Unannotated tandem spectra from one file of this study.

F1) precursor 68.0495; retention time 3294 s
68.050 100
